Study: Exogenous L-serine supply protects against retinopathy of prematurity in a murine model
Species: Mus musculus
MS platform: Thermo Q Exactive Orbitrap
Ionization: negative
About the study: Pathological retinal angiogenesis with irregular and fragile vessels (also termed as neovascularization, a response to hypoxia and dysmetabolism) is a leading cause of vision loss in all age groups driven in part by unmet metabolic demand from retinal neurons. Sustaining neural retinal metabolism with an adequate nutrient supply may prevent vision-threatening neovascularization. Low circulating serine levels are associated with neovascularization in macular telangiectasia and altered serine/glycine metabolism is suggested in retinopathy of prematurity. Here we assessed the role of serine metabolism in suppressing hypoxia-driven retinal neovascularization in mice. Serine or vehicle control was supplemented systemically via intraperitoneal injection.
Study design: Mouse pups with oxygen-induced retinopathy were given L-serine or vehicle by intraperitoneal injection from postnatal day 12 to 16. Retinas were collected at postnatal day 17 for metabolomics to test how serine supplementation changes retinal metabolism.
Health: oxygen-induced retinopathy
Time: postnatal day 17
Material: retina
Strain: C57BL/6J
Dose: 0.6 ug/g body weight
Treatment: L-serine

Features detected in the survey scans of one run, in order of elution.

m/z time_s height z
215.067 90 3.5e4 -
213.077 90 3.5e4 -
270.110 90 3.4e4 -
227.067 90 3.4e4 -
174.041 90 3.3e4 -
215.104 90 3.3e4 -
119.043 90 3.2e4 -
221.888 90 2.6e4 -
156.030 90 2.4e4 -
244.119 90 2.3e4 -
574.964 90 2.3e4 -
245.078 90 2.2e4 -
296.125 90 2.1e4 -
100.683 90 2.1e4 -
235.072 90 2.1e4 -
211.080 90 2.0e4 -
254.103 90 2.0e4 -
85.039 90 2.0e4 -
353.963 90 2.0e4 -
216.051 90 2.0e4 -
158.058 90 1.9e4 -
162.041 90 1.9e4 -
273.109 90 1.9e4 -
629.263 90 1.9e4 -
217.091 90 1.9e4 -
294.110 90 1.7e4 -
132.031 90 1.6e4 -
115.580 90 1.6e4 -
279.675 90 1.6e4 -
247.094 90 1.5e4 -
166.097 90 1.5e4 -
185.065 90 1.5e4 -
109.003 90 1.4e4 -
67.638 90 1.3e4 -
226.538 90 1.3e4 -
154.039 90 1.2e4 -
271.130 90 1.2e4 -
235.974 90 1.2e4 -
293.126 90 1.2e4 -
112.984 93 1.3e4 -
251.994 93 1.2e4 -
353.967 93 1.2e4 -
107.014 94 4.2e4 -
78.387 94 2.3e4 -
256.094 94 1.6e4 -
134.864 94 1.4e4 -
229.091 94 1.3e4 -
264.099 96 2.7e4 -
88.491 96 1.5e4 -
210.912 96 1.4e4 -
178.097 96 1.4e4 -
109.019 96 1.4e4 -
209.057 96 1.3e4 -
256.119 96 1.2e4 -
162.053 96 1.2e4 -
182.046 97 6.0e4 -
108.032 97 5.0e4 -
120.043 97 2.7e4 -
294.110 98 1.8e4 -
148.069 100 2.5e4 -
110.071 100 1.7e4 -
164.081 101 8.6e4 -
158.071 101 7.8e4 -
237.088 101 7.3e4 -
187.072 101 5.9e4 -
241.083 101 5.1e4 -
189.088 101 4.4e4 -
219.087 101 2.8e4 -
151.069 101 2.7e4 -
144.019 101 2.2e4 -
234.098 101 2.2e4 -
84.716 101 2.0e4 -
280.130 101 1.7e4 -
217.108 101 1.6e4 -
171.030 101 1.6e4 -
163.111 101 1.6e4 -
276.099 101 1.6e4 -
132.083 101 1.3e4 -
174.066 102 7.5e4 -
134.046 102 4.1e4 -
147.055 102 3.7e4 -
268.094 102 2.1e4 -
88.491 102 2.0e4 -
236.093 102 1.7e4 -
121.028 102 1.5e4 -
238.072 102 1.4e4 -
91.044 102 1.2e4 -
242.115 102 1.2e4 -
267.099 104 3.2e4 -
230.067 104 2.4e4 -
83.043 104 1.5e4 -
227.092 104 1.5e4 -
126.969 105 7.8e4 -
117.019 105 6.8e4 -
159.030 105 5.1e4 -
217.083 105 4.1e4 -
195.066 105 2.9e4 -
174.085 105 2.1e4 -
99.055 105 2.0e4 -
132.029 105 1.6e4 -
